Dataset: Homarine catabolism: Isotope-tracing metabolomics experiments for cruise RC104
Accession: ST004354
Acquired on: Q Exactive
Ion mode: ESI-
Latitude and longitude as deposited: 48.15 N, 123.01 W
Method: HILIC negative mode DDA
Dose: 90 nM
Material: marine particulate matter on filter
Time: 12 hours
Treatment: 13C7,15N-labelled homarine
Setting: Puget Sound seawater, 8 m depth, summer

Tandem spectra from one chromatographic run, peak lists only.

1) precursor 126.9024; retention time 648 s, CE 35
[
126.902, 100
83.056, 2
63.994, 2
]

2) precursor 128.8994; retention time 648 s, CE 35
[
128.891, 100
]

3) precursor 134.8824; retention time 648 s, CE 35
[
134.883, 100
75.008, 8
99.925, 3
72.992, 1
59.013, 1
89.023, 1
]

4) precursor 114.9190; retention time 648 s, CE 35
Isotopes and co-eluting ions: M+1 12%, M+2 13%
[
114.919, 100
71.013, 3
71.049, 3
73.040, 1
59.013, 1
]

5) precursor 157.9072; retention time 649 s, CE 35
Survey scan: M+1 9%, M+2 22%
[
61.987, 100
157.907, 69
]

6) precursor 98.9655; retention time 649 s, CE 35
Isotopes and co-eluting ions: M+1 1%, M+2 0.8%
[
70.477, 100
60.992, 98
73.572, 97
67.576, 94
75.022, 90
68.722, 87
51.228, 81
]

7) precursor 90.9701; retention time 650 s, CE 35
[
90.970, 100
74.990, 12
50.002, 10
64.018, 3
75.961, 2
65.013, 2
59.966, 1
88.099, 1
74.938, 1
]

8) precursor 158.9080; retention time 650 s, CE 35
[
61.987, 100
158.908, 51
]

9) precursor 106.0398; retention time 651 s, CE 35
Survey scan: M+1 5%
[
106.040, 100
65.013, 16
64.018, 11
59.995, 1
79.029, 1
]

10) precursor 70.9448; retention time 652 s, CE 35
[
70.945, 100
66.486, 7
63.940, 6
67.189, 6
54.627, 6
58.881, 6
69.432, 6
60.821, 6
63.051, 5
]

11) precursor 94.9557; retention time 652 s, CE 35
[
76.969, 100
]

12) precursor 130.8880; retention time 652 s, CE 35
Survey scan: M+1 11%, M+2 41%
[
130.888, 100
131.035, 1
]

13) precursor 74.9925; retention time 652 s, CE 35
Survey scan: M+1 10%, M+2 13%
[
74.993, 100
]

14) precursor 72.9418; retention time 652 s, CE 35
[
72.942, 100
60.050, 6
63.800, 6
54.585, 6
67.488, 5
63.793, 5
69.379, 5
64.132, 5
]

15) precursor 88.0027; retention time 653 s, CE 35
[
88.003, 100
58.802, 12
75.539, 12
66.318, 10
72.287, 10
61.908, 9
56.684, 9
]

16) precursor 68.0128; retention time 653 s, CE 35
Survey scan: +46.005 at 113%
[
68.013, 100
50.002, 38
65.997, 3
62.932, 2
62.421, 2
58.758, 2
65.566, 2
52.369, 2
]

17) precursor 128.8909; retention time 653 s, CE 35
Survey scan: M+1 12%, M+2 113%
[
128.891, 100
]

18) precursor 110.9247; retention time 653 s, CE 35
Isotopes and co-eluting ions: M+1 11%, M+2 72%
[
110.925, 100
78.104, 1
99.934, 1
]

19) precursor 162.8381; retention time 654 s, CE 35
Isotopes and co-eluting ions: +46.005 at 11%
[
162.838, 100
121.051, 2
136.050, 1
82.040, 1
]

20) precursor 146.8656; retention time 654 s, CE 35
[
146.866, 100
105.045, 1
106.040, 1
82.040, 1
]

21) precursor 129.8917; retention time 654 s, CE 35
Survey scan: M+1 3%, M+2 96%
[
129.892, 100
65.013, 1
]

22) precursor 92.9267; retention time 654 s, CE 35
[
92.927, 100
65.013, 9
65.997, 3
73.076, 2
73.055, 2
]

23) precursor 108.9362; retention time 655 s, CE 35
[
67.029, 100
82.029, 23
108.936, 17
58.029, 12
68.013, 12
79.029, 6
65.013, 5
81.045, 4
]

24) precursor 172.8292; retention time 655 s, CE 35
[
172.830, 100
111.080, 20
154.947, 18
114.919, 14
112.922, 13
132.056, 10
136.862, 8
111.044, 6
91.029, 6
129.054, 6
]

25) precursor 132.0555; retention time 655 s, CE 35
[
91.029, 100
67.029, 72
132.056, 65
105.045, 24
65.013, 24
]

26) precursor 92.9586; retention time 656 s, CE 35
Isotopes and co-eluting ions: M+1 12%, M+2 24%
[
92.959, 100
73.010, 7
65.013, 6
87.108, 4
]

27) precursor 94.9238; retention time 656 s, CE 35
[
76.969, 100
94.924, 8
]

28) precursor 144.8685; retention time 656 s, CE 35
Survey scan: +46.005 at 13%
[
144.869, 100
118.040, 7
101.060, 3
83.049, 1
77.013, 1
111.080, 1
90.914, 1
]

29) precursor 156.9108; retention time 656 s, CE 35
[
61.987, 100
156.911, 37
113.020, 7
93.053, 5
]

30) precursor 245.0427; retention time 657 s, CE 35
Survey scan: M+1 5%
[
245.043, 100
152.995, 85
78.958, 61
171.005, 39
96.968, 5
132.885, 4
]

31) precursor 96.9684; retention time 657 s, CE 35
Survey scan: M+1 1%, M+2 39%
[
70.032, 100
73.040, 96
70.054, 91
70.060, 80
61.888, 75
]

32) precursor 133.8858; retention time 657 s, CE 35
[
133.886, 100
65.013, 1
106.040, 1
99.924, 1
]

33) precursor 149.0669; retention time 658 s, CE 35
[
149.067, 100
106.040, 14
133.647, 12
110.235, 11
125.363, 11
123.413, 11
]

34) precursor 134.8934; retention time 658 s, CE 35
[
134.893, 100
75.007, 10
99.925, 3
72.992, 1
89.023, 1
59.013, 1
]

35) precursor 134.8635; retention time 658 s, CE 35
[
134.864, 100
75.007, 11
99.924, 4
72.992, 1
89.023, 1
59.013, 1
]

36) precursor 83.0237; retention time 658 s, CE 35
[
83.024, 100
66.958, 1
59.924, 1
68.000, 1
]

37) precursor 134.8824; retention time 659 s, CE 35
[
134.883, 100
75.007, 9
99.924, 3
89.023, 1
72.992, 1
]

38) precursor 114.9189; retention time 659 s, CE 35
[
114.919, 100
71.013, 21
71.049, 2
101.008, 1
]

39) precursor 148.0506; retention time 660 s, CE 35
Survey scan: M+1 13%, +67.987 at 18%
[
148.051, 100
74.993, 55
146.097, 49
92.049, 34
130.888, 24
65.013, 23
105.044, 23
146.170, 20
53.037, 19
74.010, 18
]

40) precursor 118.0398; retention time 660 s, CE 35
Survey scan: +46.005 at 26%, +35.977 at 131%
[
118.040, 100
74.023, 68
64.018, 52
72.008, 42
65.013, 39
91.029, 33
77.013, 23
73.028, 18
109.957, 16
72.942, 16
]

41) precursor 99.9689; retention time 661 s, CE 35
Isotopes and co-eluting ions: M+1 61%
[
58.029, 100
90.971, 31
64.058, 26
]

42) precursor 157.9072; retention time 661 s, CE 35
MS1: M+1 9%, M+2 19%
[
61.987, 100
157.907, 70
]

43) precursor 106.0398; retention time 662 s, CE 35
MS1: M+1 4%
[
106.040, 100
65.013, 18
64.018, 12
59.995, 2
79.029, 1
]

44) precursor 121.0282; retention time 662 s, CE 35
[
121.028, 100
65.997, 44
93.033, 35
92.959, 33
61.987, 28
94.992, 22
104.996, 17
79.029, 17
]

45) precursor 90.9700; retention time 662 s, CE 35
[
90.970, 100
74.990, 10
50.002, 8
75.961, 2
59.966, 2
64.018, 2
65.013, 1
59.013, 1
]

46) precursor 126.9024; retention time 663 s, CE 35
[
126.902, 100
79.956, 2
57.087, 2
60.965, 2
62.958, 2
]

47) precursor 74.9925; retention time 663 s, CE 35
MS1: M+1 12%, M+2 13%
[
74.993, 100
59.966, 1
]

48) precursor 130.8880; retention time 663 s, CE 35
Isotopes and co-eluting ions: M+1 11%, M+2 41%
[
130.888, 100
]

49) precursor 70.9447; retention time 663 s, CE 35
[
70.945, 100
56.014, 6
69.044, 5
63.982, 5
68.246, 5
57.424, 4
]

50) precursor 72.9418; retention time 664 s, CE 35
[
72.942, 100
52.898, 6
65.985, 6
51.477, 5
]

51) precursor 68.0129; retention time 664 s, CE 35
[
68.013, 100
50.002, 34
]

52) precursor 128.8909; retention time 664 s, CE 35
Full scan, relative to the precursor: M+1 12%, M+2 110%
[
128.891, 100
]

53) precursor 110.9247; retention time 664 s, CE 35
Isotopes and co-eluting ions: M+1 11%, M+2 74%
[
110.925, 100
103.921, 1
74.103, 1
74.956, 1
54.006, 1
]

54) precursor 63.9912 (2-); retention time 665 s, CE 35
[
63.991, 100
63.961, 1
]

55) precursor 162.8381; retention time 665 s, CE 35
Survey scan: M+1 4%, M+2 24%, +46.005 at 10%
[
162.838, 100
121.051, 2
]

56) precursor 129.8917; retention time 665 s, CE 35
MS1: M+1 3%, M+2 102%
[
129.892, 100
65.013, 2
89.013, 1
]

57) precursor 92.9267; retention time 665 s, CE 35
[
92.927, 100
65.013, 5
74.989, 3
66.967, 2
]

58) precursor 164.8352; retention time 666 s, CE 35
[
164.836, 100
121.028, 8
82.040, 3
61.987, 2
149.008, 2
75.007, 2
72.992, 1
147.066, 1
120.084, 1
]

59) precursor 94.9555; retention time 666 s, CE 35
[
76.969, 100
]

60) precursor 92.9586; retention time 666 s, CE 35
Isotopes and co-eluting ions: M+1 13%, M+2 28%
[
92.959, 100
65.013, 17
73.010, 11
65.997, 7
]

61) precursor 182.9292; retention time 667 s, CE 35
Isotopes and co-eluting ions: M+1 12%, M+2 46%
[
61.987, 100
182.929, 47
]

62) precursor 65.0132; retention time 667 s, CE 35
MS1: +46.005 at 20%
[
65.013, 100
64.005, 2
]

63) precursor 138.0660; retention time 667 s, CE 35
[
61.987, 100
108.020, 36
78.976, 5
]

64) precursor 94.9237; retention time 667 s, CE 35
[
76.969, 100
94.924, 5
]

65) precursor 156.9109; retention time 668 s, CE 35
[
61.987, 100
156.911, 37
93.053, 8
130.040, 5
]

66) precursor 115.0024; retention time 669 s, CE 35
[
71.013, 100
115.002, 7
]

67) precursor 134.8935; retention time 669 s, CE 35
[
134.893, 100
99.924, 3
75.008, 2
]

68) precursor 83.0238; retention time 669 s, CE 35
[
83.024, 100
66.958, 2
]

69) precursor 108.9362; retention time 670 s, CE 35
[
67.029, 100
82.029, 24
108.936, 14
68.013, 11
58.029, 10
64.018, 5
79.029, 5
50.002, 4
]

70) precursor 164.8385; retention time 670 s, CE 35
[
164.836, 100
121.028, 7
82.040, 2
149.009, 1
75.007, 1
61.987, 1
72.992, 1
]

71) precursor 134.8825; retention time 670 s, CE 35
[
134.883, 100
99.925, 8
75.007, 3
]

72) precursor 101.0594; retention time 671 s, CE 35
[
101.060, 100
74.993, 15
91.009, 7
]

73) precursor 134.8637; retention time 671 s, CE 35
[
134.864, 100
99.924, 4
75.007, 1
]

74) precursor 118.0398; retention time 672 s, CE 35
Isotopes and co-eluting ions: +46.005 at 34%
[
118.040, 100
74.023, 98
64.018, 69
72.008, 43
91.029, 43
77.013, 24
74.032, 23
94.000, 23
65.013, 21
]

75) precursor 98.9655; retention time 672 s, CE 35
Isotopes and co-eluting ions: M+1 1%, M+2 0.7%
[
72.451, 100
79.233, 88
69.335, 87
86.460, 87
63.861, 84
51.528, 80
94.604, 80
69.344, 77
51.809, 77
79.088, 76
]

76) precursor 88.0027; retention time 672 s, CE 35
[
88.003, 100
56.058, 10
72.885, 10
]

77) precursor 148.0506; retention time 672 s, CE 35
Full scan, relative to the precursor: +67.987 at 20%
[
74.993, 100
148.051, 88
92.049, 34
106.040, 32
146.096, 31
65.013, 15
]

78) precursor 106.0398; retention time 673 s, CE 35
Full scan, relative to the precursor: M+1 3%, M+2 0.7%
[
106.040, 100
65.013, 15
64.018, 11
59.995, 2
79.029, 1
]

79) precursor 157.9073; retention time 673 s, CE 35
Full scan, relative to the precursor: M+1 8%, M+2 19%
[
61.987, 100
157.907, 73
]

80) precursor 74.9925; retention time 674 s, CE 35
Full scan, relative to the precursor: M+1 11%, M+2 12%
[
74.993, 100
]

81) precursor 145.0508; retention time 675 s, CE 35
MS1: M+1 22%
[
118.040, 100
145.050, 43
101.059, 25
83.049, 18
77.013, 9
130.028, 7
]

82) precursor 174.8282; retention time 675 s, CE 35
[
174.828, 100
148.961, 24
115.039, 8
74.993, 6
148.051, 4
134.035, 4
113.060, 3
90.970, 3
65.013, 3
85.065, 2
]

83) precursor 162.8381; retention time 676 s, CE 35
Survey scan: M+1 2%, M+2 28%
[
162.838, 100
121.051, 1
59.013, 1
]

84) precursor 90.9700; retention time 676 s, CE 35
[
90.970, 100
74.990, 10
50.002, 3
64.018, 1
59.966, 1
72.942, 1
54.915, 1
]

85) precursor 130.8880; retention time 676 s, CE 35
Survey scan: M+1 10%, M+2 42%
[
130.888, 100
89.013, 11
65.013, 6
87.044, 6
90.009, 1
85.065, 1
76.034, 1
65.015, 1
]

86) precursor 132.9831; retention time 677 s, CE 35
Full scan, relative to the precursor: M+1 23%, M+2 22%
[
132.983, 100
74.993, 8
93.000, 4
91.029, 2
65.013, 2
106.040, 1
]

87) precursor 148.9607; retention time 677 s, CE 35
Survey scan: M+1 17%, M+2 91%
[
148.961, 100
74.993, 63
]

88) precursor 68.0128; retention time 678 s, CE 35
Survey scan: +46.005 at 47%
[
68.013, 100
50.002, 39
65.997, 3
]

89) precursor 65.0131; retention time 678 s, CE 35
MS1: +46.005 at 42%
[
65.013, 100
64.005, 3
64.969, 1
]

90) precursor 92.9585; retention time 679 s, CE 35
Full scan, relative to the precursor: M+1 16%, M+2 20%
[
92.959, 100
65.013, 35
73.010, 31
74.989, 13
65.997, 13
90.970, 12
65.038, 10
65.941, 4
86.926, 4
81.935, 4
]

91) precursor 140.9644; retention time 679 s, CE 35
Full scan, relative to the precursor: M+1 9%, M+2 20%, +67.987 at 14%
[
74.993, 100
63.961, 6
]

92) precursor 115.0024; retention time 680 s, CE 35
[
71.013, 100
115.002, 9
74.993, 8
59.013, 5
]

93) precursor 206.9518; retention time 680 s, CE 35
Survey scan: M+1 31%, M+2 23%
[
206.952, 100
132.983, 7
148.961, 2
74.993, 1
119.049, 1
174.941, 1
]

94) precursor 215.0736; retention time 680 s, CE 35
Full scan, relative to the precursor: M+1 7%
[
215.074, 100
66.965, 22
149.115, 13
65.957, 12
148.961, 12
147.100, 10
144.008, 5
144.000, 5
93.053, 3
142.996, 3
]

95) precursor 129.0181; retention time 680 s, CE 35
[
85.028, 100
129.019, 13
79.956, 7
]

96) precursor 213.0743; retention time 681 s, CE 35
[
213.078, 100
64.969, 20
149.115, 12
63.961, 10
147.100, 7
142.004, 5
141.000, 4
93.053, 3
92.049, 3
136.043, 2
]

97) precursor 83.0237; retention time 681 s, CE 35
[
83.024, 100
66.958, 3
65.013, 1
]

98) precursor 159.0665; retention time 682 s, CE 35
[
78.918, 100
159.066, 96
74.993, 77
106.040, 65
132.055, 53
65.013, 48
97.065, 40
115.075, 34
76.990, 27
118.040, 22
]

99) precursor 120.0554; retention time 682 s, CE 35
[
120.056, 100
61.987, 14
79.029, 6
65.013, 5
93.008, 3
53.080, 2
72.935, 1
]

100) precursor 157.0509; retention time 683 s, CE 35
[
90.970, 100
93.053, 62
130.040, 38
133.984, 36
157.051, 34
74.993, 31
92.049, 21
65.013, 14
115.029, 11
134.981, 10
]

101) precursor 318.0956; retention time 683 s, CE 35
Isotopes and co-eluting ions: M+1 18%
[
171.005, 100
78.958, 40
265.944, 25
60.992, 20
291.923, 17
125.000, 17
152.995, 17
197.021, 17
218.953, 13
226.048, 10
]

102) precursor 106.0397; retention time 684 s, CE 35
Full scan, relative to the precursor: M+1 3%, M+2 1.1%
[
106.040, 100
65.013, 14
64.018, 12
59.995, 3
80.036, 1
75.996, 1
51.907, 1
53.074, 1
]

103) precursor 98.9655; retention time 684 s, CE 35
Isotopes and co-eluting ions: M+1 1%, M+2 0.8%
[
61.936, 100
53.944, 91
]

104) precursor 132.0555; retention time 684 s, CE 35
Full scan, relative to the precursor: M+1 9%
[
91.029, 100
132.056, 89
67.029, 62
105.045, 29
74.993, 29
81.044, 21
65.013, 16
90.033, 5
64.018, 5
50.002, 4
]

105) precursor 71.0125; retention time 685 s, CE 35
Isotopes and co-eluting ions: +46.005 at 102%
[
71.013, 100
60.208, 4
63.670, 4
50.113, 4
63.776, 4
64.112, 4
63.706, 4
]

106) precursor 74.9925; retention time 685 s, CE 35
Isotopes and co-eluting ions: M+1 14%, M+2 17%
[
74.993, 100
]

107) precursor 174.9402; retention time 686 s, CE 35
[
148.961, 100
134.981, 34
74.993, 30
115.039, 27
156.943, 14
113.060, 14
174.940, 12
85.065, 10
76.990, 10
134.035, 9
]

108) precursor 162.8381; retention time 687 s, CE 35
[
121.051, 100
82.040, 24
136.051, 18
120.056, 16
65.013, 15
121.040, 13
95.060, 11
120.043, 7
66.009, 7
119.049, 6
]

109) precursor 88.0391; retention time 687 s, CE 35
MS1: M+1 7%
[
88.039, 100
51.986, 2
79.095, 2
79.021, 2
79.072, 2
85.944, 2
]

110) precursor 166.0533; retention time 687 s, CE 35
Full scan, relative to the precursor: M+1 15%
[
166.053, 100
79.956, 48
154.968, 4
80.964, 4
122.032, 3
]

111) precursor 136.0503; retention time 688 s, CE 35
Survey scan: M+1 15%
[
136.051, 100
77.964, 39
63.961, 27
118.040, 26
81.045, 26
64.969, 26
106.040, 25
61.987, 24
93.034, 20
95.024, 19
]

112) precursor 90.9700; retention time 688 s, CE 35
[
90.970, 100
74.990, 10
50.002, 3
59.966, 1
57.898, 1
]

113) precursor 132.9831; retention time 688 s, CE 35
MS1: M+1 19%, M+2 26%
[
132.983, 100
74.993, 10
93.000, 2
65.013, 1
91.029, 1
106.040, 1
]

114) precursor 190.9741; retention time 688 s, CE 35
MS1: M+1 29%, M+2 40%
[
190.974, 100
164.939, 4
132.983, 3
90.970, 1
150.958, 1
74.993, 1
]

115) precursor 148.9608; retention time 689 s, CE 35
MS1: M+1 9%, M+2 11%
[
148.961, 100
74.993, 58
]

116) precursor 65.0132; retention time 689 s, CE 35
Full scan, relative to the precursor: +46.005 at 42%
[
65.013, 100
64.005, 3
64.969, 1
]

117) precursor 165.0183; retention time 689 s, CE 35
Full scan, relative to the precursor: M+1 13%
[
121.028, 100
90.970, 22
165.019, 16
149.009, 13
82.040, 12
75.008, 10
153.971, 5
79.956, 5
]

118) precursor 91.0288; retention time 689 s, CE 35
[
91.029, 100
74.990, 53
50.002, 23
59.966, 9
64.018, 4
59.019, 4
76.969, 3
]
